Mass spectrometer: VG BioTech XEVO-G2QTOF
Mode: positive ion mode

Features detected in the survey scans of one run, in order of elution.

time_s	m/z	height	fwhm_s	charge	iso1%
767	154.968	7.3e2	3	-	-
767	183.963	6.0e2	1	-	-
767	153.959	5.8e2	2	-	-
767	199.003	4.1e2	0	-	-
767	95.043	3.9e2	1	-	-
767	147.076	3.2e2	2	-	-
768	184.019	3.1e2	1	-	-
768	125.970	5.8e2	2	-	-
768	98.960	4.8e2	1	-	-
768	157.975	4.4e2	1	-	-
768	191.021	4.3e2	1	-	-
768	334.912	3.7e2	1	-	-
768	73.531	3.4e2	1	-	-
768	295.888	3.3e2	1	-	-
768	259.939	3.1e2	1	-	-
768	91.007	7.2e2	1	-	-
768	302.903	5.9e2	1	-	-
768	226.012	5.2e2	1	-	-
768	291.979	3.8e2	2	-	-
768	189.980	2.9e2	2	-	-
768	231.977	4.6e2	2	-	-
768	98.962	4.0e2	1	-	-
768	179.988	3.6e2	1	-	-
768	289.893	3.5e2	1	-	-
768	109.521	6.7e2	2	-	-
768	117.960	6.5e2	2	-	-
768	180.003	5.6e2	1	-	-
768	165.986	3.0e2	1	-	-
768	132.035	3.0e2	1	-	-
768	182.019	2.9e2	1	-	-
768	92.503	7.4e2	2	-	-
768	99.969	5.7e2	2	-	-
768	125.988	5.5e2	1	-	-
768	180.009	3.6e2	3	-	-
768	158.002	3.3e2	0	-	-
768	125.973	4.2e2	1	-	-
768	138.978	4.0e2	2	-	-
768	110.522	3.2e2	2	-	-
768	204.962	3.0e2	1	-	-
768	92.004	5.7e2	2	-	-
768	176.951	5.3e2	1	-	-
768	160.094	3.5e2	1	-	-
768	81.520	3.5e2	1	-	-
768	180.989	3.2e2	1	-	-
769	125.985	6.7e2	2	-	-
769	203.972	6.0e2	2	-	-
769	302.898	5.1e2	1	-	-
769	284.914	3.8e2	2	-	-
769	176.954	5.4e2	2	-	-
769	169.977	5.0e2	2	-	-
769	144.990	3.1e2	0	-	-
769	258.911	3.2e2	3	-	-
769	256.915	7.0e2	2	-	-
769	284.909	3.6e2	2	-	-
769	99.513	7.0e2	1	-	-
769	91.006	3.8e2	1	-	-
769	160.984	2.9e2	2	2	36
770	242.983	5.7e2	2	-	-
770	201.970	4.0e2	1	-	-
770	183.963	3.6e2	3	-	-
770	149.987	3.6e2	1	-	-
770	302.901	3.2e2	2	-	-
770	163.039	3.7e2	1	-	-
770	160.983	3.7e2	3	-	-
770	125.963	3.6e2	1	-	-
770	181.991	3.3e2	1	-	-
770	256.918	5.1e2	1	1	27
771	167.012	4.8e2	0	-	-
771	242.981	6.1e2	1	-	-
771	201.977	3.0e2	0	-	-
771	181.988	3.1e2	1	-	-
771	125.964	3.8e2	1	-	-
771	256.915	5.4e2	1	-	-
771	167.994	4.7e2	1	-	-
771	137.968	3.2e2	1	-	-
771	128.951	5.2e2	4	-	-
772	128.953	4.8e2	1	-	-
772	196.996	3.1e2	1	-	-
772	254.915	3.0e2	0	-	-
772	154.991	6.8e2	4	-	-
772	182.988	6.2e2	2	-	-
772	127.973	3.2e2	2	-	-
772	140.951	6.0e2	2	-	-
772	158.000	4.7e2	2	-	-
772	313.905	3.9e2	1	-	-
772	186.958	3.1e2	1	-	-
772	181.980	2.9e2	1	-	-
773	200.972	3.2e2	1	-	-
773	108.960	3.1e2	2	-	-
773	242.981	6.2e2	2	-	-
773	137.964	4.6e2	2	-	-
773	158.003	4.1e2	2	-	-
773	89.507	6.2e2	1	-	-
773	241.885	5.3e2	2	-	-
773	144.981	3.3e2	1	-	-
773	142.991	2.9e2	2	-	-
773	166.989	3.2e2	1	-	-
773	176.954	4.0e2	1	-	-
773	158.988	3.3e2	2	-	-
773	242.985	6.7e2	1	-	-
774	128.951	6.1e2	3	-	-
774	156.989	3.6e2	1	-	-
774	224.990	3.6e2	1	-	-
774	178.992	3.6e2	1	-	-
774	186.956	3.9e2	1	-	-
774	258.911	4.3e2	1	-	-
775	258.884	3.3e2	2	-	-
775	249.918	3.1e2	1	-	-
775	201.975	4.0e2	1	-	-
775	341.807	2.9e2	1	-	-
775	258.889	5.9e2	2	-	-
775	160.983	4.5e2	2	-	-
775	354.841	5.3e2	1	-	-
775	199.981	3.2e2	1	-	-
775	249.915	3.9e2	1	-	-
776	284.910	5.5e2	3	-	-
776	242.982	4.8e2	1	-	-
776	353.830	3.0e2	1	-	-
776	242.884	5.1e2	1	-	-
776	140.954	3.1e2	2	-	-
776	341.811	4.0e2	2	-	-
776	213.892	3.6e2	1	-	-
776	283.907	3.0e2	1	-	-
776	253.912	4.1e2	1	-	-
776	141.980	3.4e2	1	-	-
776	146.981	3.1e2	1	-	-
776	280.919	3.2e2	1	-	-
777	186.985	3.2e2	1	-	-
777	178.991	3.0e2	4	-	-
777	125.967	2.9e2	2	-	-
777	195.994	6.2e2	2	-	-
777	127.970	3.1e2	1	-	-
777	144.982	4.8e2	4	-	-
777	242.982	4.8e2	1	-	-
777	158.002	4.6e2	5	-	-
777	181.977	3.9e2	1	-	-
777	146.979	3.1e2	3	-	-
778	182.961	5.3e2	4	-	-
778	171.995	5.2e2	1	-	-
778	254.915	5.8e2	1	-	-
778	111.986	3.1e2	1	-	-
778	137.986	3.0e2	4	-	-
778	139.989	5.7e2	1	-	-
778	183.990	3.4e2	1	-	-
778	242.885	3.2e2	3	-	-
778	223.986	3.8e2	2	-	-
779	139.988	6.0e2	3	-	-
779	282.915	5.8e2	2	1	18
779	242.980	4.9e2	2	-	-
779	143.960	3.0e2	3	-	-
779	90.507	5.7e2	2	-	-
779	186.987	3.1e2	3	-	-
780	110.521	7.7e2	6	-	-
780	169.966	5.8e2	4	-	-
780	109.021	3.5e2	4	-	-
780	142.959	3.1e2	4	-	-
780	202.953	5.2e2	3	-	-
780	242.984	4.9e2	2	-	-
780	156.964	3.4e2	3	-	-
781	172.956	3.9e2	0	-	-
781	159.964	3.8e2	2	-	-
781	195.994	6.9e2	3	-	-
781	183.987	3.3e2	1	-	-
781	202.950	3.4e2	3	-	-
781	165.983	3.3e2	1	-	-
781	180.988	3.1e2	4	-	-
782	282.915	3.6e2	1	-	-
782	242.983	3.6e2	2	-	-
782	139.965	3.1e2	2	-	-
782	167.998	3.2e2	2	-	-
782	97.969	4.6e2	1	-	-
783	139.987	4.5e2	4	-	-
783	143.959	3.7e2	2	-	-
783	202.953	5.2e2	1	-	-
783	186.980	3.4e2	1	-	-
783	180.991	2.9e2	1	-	-
783	111.985	3.9e2	2	-	-
783	140.996	3.1e2	1	-	-
784	169.982	5.7e2	1	-	-
784	183.983	4.0e2	1	-	-
784	154.968	6.2e2	3	-	-
784	223.993	3.1e2	1	-	-
784	98.512	5.0e2	3	-	-
784	109.023	3.0e2	1	-	-
784	115.965	3.1e2	0	-	-
784	172.958	2.9e2	2	-	-
784	202.954	3.7e2	1	-	-
784	180.991	3.2e2	1	-	-
784	258.888	2.9e2	2	-	-
785	201.955	3.0e2	1	-	-
785	202.951	5.4e2	3	-	-
785	158.004	3.1e2	3	-	-
785	137.987	3.8e2	1	-	-
785	186.981	3.6e2	1	-	-
785	147.971	3.4e2	1	-	-
785	195.993	5.1e2	4	-	-
786	183.987	4.4e2	2	-	-
786	242.985	3.5e2	2	-	-
786	202.948	3.4e2	0	-	-
786	97.967	4.3e2	1	-	-
